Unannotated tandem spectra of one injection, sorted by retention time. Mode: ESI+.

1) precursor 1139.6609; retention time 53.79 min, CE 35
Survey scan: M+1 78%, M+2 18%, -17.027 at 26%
1010.5767 <4.9%>,
1053.5099 <4.1%>,
1079.7051 <4.7%>,
1080.8947 <7.6%>,
1081.6278 <100.0%>,
1082.6013 <67.4%>,
1111.4039 <3.0%>,
1121.6057 <42.0%>,
1122.5848 <24.0%>

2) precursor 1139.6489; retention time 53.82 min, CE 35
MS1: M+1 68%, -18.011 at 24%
1010.4827 <3.9%>,
1053.6119 <3.1%>,
1079.6311 <8.0%>,
1081.5426 <100.0%>,
1082.5739 <52.7%>,
1083.6987 <5.6%>,
1121.5823 <43.0%>,
1122.6191 <24.0%>

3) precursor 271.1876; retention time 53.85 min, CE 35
165.0963 <9.9%>,
177.1422 <44.6%>,
204.0523 <44.2%>,
205.9247 <55.1%>,
225.1858 <9.1%>,
228.8355 <12.4%>,
229.9265 <92.3%>,
241.9258 <100.0%>,
252.0969 <13.0%>,
253.2948 <24.5%>

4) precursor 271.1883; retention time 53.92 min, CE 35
199.1632 <13.6%>,
203.9141 <22.9%>,
204.8485 <6.2%>,
227.2289 <35.9%>,
230.0139 <9.5%>,
241.8378 <100.0%>,
244.0615 <8.4%>

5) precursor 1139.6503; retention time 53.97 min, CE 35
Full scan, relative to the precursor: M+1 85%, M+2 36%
1010.4062 <5.0%>,
1079.6436 <6.0%>,
1081.5280 <100.0%>,
1082.6550 <58.7%>,
1083.7570 <6.6%>,
1121.6515 <37.3%>,
1122.6643 <20.0%>,
1123.5536 <3.1%>

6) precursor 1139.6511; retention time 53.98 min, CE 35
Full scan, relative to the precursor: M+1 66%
1010.6484 <3.2%>,
1079.7339 <5.8%>,
1081.5948 <100.0%>,
1082.5786 <51.8%>,
1083.4899 <3.7%>,
1119.6005 <3.3%>,
1121.6403 <32.0%>,
1122.5936 <26.4%>

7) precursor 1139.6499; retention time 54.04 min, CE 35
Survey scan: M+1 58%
1010.5377 <4.0%>,
1053.3943 <3.4%>,
1054.5967 <3.1%>,
1079.7004 <6.0%>,
1080.9680 <9.6%>,
1081.6295 <100.0%>,
1082.5549 <63.9%>,
1083.5310 <4.0%>,
1121.5466 <44.3%>,
1122.5546 <25.0%>

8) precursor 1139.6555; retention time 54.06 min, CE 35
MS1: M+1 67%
1010.3782 <4.1%>,
1053.4803 <4.0%>,
1079.6198 <7.8%>,
1081.5840 <100.0%>,
1082.6067 <58.1%>,
1083.6119 <3.6%>,
1120.9556 <3.1%>,
1121.6265 <41.7%>,
1122.6304 <23.7%>

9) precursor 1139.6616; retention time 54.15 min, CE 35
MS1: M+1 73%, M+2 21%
1079.6400 <5.3%>,
1081.5410 <100.0%>,
1082.6112 <58.0%>,
1111.6158 <3.5%>,
1120.9604 <3.4%>,
1121.6217 <35.4%>,
1122.5997 <25.9%>

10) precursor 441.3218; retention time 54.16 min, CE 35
172.1296 <100.0%>,
174.2079 <8.7%>,
234.0809 <23.0%>,
235.0468 <10.4%>,
236.1582 <48.1%>,
382.9713 <13.0%>,
384.0170 <24.9%>,
394.2092 <6.8%>,
395.0834 <10.6%>,
422.9330 <6.8%>

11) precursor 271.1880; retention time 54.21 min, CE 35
168.2057 <18.2%>,
204.1699 <45.6%>,
225.1286 <6.2%>,
228.7842 <18.3%>,
229.7990 <27.3%>,
230.9192 <5.5%>,
241.8692 <100.0%>,
249.8174 <12.1%>,
253.3141 <8.5%>,
258.7979 <10.5%>

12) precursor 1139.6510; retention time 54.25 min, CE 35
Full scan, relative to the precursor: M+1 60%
1010.5079 <5.2%>,
1079.1617 <3.0%>,
1080.9595 <10.0%>,
1081.6340 <100.0%>,
1082.5710 <58.8%>,
1083.6598 <4.5%>,
1121.6123 <39.5%>,
1122.6335 <23.0%>

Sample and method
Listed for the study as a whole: Arabidopsis thaliana, blank sample
Instrument: LTQ-FT (Thermo Fisher Scientific)
Sample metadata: genotype: wild-type; tissue: leaf; organism: Arabidopsis thaliana
Project: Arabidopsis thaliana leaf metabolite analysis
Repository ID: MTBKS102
